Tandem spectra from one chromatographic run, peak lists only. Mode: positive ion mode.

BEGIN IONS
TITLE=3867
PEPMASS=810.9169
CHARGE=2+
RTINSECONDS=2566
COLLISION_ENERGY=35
736.6476 999
680.0670 515
788.1072 175
1164.5195 169
666.1516 145
722.6360 133
1165.5415 82
793.1506 70
1065.4634 69
1221.6235 68
681.0256 45
801.6915 43
728.0638 41
994.4279 40
1222.5897 37
1066.4763 34
END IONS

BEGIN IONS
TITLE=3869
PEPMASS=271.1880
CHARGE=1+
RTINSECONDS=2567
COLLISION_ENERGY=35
197.1471 999
239.1049 900
243.0870 791
224.9132 676
146.0575 564
205.1362 518
135.0628 358
195.1365 306
152.9247 297
105.0543 291
109.1332 182
144.0046 166
254.9274 134
END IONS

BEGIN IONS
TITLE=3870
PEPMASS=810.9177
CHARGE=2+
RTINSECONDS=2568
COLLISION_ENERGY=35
736.3590 999
680.0841 900
736.9982 759
1164.5341 310
788.1215 305
1165.5369 169
665.8874 159
722.4316 151
793.2330 140
1221.5596 135
666.4983 134
1065.4966 133
1222.6440 94
723.1038 94
681.0159 81
1066.4888 79
994.4880 75
727.6401 74
794.1814 43
802.0286 41
308.1463 37
456.1596 32
995.5615 30
END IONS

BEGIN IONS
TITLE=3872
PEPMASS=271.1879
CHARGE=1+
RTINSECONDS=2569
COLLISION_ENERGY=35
225.1550 999
151.0215 591
116.8924 580
185.1376 505
133.1109 437
217.2572 177
139.1279 165
END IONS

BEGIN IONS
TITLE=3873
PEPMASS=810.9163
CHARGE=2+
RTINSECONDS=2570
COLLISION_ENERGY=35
736.5700 999
680.0610 497
788.1696 207
1164.5381 165
722.6608 157
666.0554 125
1165.5214 102
793.2239 89
737.4529 87
1065.4749 80
1221.5472 74
680.9260 53
727.7567 52
1222.6167 47
994.3484 42
1066.4719 40
801.6908 39
END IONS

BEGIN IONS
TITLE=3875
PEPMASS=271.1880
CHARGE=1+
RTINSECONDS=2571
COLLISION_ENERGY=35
165.1560 999
215.1172 853
253.2852 494
122.8957 458
177.1882 440
139.0836 337
243.0294 310
151.1660 240
197.2534 150
189.0926 124
END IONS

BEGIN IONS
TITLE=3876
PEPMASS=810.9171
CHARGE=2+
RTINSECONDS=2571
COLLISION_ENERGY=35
736.3723 999
736.9758 636
679.8554 515
680.4860 326
788.1168 284
1164.5302 267
722.6348 212
1165.5470 145
665.8696 143
1065.4866 120
1221.5670 120
793.6723 101
666.4880 97
994.4360 73
1222.6045 68
727.6650 64
792.8705 63
1066.5103 56
801.7097 50
995.4946 30
456.1894 30
END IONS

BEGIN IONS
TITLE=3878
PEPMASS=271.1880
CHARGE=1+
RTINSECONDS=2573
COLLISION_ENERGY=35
215.1323 999
160.8859 589
108.9898 368
211.1477 354
105.0614 271
253.3007 215
243.1074 214
230.1555 207
197.1705 158
239.0355 135
151.1168 122
231.0588 92
END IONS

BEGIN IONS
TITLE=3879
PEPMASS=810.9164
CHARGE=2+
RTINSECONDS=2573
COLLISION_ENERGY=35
736.5820 999
679.8797 320
680.5027 239
1164.4929 173
788.1066 168
722.6733 139
666.0743 136
737.4162 115
1165.5687 95
793.1033 76
1065.4504 73
1221.6257 73
727.7215 69
1222.5713 44
1066.5717 42
793.9916 41
994.4581 35
END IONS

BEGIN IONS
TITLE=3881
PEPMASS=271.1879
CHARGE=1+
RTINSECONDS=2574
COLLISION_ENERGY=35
210.8749 999
253.1880 890
197.0381 884
243.2467 596
254.1324 348
225.2529 345
255.7268 328
131.1162 311
133.0139 293
213.1954 246
167.1390 224
END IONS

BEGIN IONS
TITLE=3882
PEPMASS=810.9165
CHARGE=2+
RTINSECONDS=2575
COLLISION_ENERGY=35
736.5964 999
680.0346 511
788.1036 168
1164.5354 168
722.6069 136
666.1005 134
1165.5531 94
793.1670 86
681.0781 77
737.4508 75
1065.4652 71
1221.5546 67
727.7222 66
1222.5962 45
1066.5112 38
794.0940 37
994.4666 34
END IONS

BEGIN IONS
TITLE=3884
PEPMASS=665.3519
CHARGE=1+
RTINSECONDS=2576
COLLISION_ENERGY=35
453.2355 999
END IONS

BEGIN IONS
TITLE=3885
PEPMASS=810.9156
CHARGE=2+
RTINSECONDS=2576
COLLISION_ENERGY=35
736.5695 999
680.0338 524
788.1006 185
1164.5437 174
722.6520 145
1165.6157 99
665.8780 93
1065.4838 80
737.4496 78
1221.6125 74
793.4331 63
666.5366 62
680.9485 48
792.7679 45
727.7006 45
994.4964 44
1066.5466 41
1222.6436 40
801.6418 35
794.1455 32
END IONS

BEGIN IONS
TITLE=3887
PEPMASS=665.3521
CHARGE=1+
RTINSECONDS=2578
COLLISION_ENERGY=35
453.2733 999
END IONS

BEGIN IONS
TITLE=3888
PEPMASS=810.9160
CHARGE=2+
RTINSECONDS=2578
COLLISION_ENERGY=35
736.3737 999
737.0118 707
679.7988 490
680.4794 423
788.1183 304
1164.5328 283
666.0618 224
722.6215 200
1165.5411 141
1065.4423 110
793.6319 110
1221.5511 100
727.7195 76
1222.5698 67
792.9000 66
1066.5293 64
994.4838 62
308.2524 42
801.4432 39
456.1829 34
550.3192 32
END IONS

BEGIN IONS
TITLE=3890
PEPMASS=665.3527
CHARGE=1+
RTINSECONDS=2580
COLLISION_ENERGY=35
453.2419 999
END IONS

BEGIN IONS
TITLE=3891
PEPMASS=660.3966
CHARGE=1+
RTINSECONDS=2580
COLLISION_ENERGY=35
463.3855 999
607.3814 992
445.2953 252
642.3349 179
427.3584 33
END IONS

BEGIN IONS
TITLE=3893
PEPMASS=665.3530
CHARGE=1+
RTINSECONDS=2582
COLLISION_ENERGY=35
453.2421 999
END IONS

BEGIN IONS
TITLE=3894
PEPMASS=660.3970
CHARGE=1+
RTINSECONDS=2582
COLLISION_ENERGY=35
607.3219 999
463.3635 987
445.3062 246
589.2911 32
END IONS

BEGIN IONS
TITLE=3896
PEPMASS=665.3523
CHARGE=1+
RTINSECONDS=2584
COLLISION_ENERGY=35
453.2334 999
END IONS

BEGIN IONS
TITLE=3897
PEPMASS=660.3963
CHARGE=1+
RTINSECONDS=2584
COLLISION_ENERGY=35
607.3159 999
463.2993 861
445.3008 219
642.4437 83
END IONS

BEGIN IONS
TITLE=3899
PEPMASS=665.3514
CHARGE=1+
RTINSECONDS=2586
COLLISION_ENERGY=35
453.2689 999
END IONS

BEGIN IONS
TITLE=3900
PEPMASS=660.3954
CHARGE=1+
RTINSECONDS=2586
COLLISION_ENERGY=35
463.2626 999
607.3796 973
445.3334 257
625.2095 36
END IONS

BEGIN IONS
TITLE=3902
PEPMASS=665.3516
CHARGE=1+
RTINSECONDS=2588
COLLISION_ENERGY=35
453.2191 999
END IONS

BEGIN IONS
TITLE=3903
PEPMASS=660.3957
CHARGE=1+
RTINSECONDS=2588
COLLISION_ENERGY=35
607.3199 999
463.3634 869
445.4007 225
642.2231 47
END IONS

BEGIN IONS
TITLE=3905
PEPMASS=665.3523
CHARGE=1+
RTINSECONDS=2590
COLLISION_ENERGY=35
453.2381 999
END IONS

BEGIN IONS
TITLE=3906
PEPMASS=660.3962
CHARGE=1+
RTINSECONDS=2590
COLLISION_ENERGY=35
607.2531 999
463.2870 942
445.3896 244
END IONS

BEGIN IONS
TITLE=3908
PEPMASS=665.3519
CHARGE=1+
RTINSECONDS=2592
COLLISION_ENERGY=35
453.2358 999
END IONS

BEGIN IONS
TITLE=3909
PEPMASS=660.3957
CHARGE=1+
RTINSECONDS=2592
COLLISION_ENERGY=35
607.2736 999
463.2725 960
445.3896 226
625.1607 44
END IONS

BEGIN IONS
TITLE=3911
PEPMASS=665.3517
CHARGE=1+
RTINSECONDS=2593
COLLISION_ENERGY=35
453.2301 999
END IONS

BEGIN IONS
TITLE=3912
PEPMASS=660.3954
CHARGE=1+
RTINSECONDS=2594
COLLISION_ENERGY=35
607.2937 999
463.2833 946
445.2982 225
625.2499 37
END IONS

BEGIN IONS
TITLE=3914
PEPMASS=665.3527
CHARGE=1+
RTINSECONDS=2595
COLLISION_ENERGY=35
453.2525 999
END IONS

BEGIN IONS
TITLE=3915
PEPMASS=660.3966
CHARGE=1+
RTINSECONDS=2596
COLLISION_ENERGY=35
607.2579 999
463.3399 982
445.3130 223
625.2990 31
END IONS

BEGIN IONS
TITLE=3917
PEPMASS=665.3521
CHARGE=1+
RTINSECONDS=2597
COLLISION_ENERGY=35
453.2209 999
END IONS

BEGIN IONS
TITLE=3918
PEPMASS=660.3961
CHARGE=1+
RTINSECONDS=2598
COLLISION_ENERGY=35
607.2735 999
463.2992 956
445.3470 230
589.2971 33
END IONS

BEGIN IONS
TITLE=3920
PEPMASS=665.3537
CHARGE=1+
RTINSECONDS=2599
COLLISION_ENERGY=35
453.2573 999
END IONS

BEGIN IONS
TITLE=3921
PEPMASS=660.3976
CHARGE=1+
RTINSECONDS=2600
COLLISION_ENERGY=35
607.2787 999
463.3716 962
445.3031 217
624.8942 32
END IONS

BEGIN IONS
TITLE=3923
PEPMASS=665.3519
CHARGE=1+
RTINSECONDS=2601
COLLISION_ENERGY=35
453.2260 999
END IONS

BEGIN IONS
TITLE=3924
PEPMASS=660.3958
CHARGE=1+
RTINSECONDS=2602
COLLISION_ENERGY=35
607.2624 999
463.2938 939
445.3463 224
624.9578 43
END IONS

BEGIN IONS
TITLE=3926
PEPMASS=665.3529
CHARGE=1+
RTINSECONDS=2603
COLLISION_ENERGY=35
453.2391 999
END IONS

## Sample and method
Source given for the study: Eucommia ulmoides
Mass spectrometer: LTQ-FT (Thermo Fisher Scientific)
This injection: tissue: leaf; isolate: KDRI2022_SE33_EU0001; organism: Eucommia ulmoides
Dataset: Eucommia ulmoides leaf metabolite analysis
Repository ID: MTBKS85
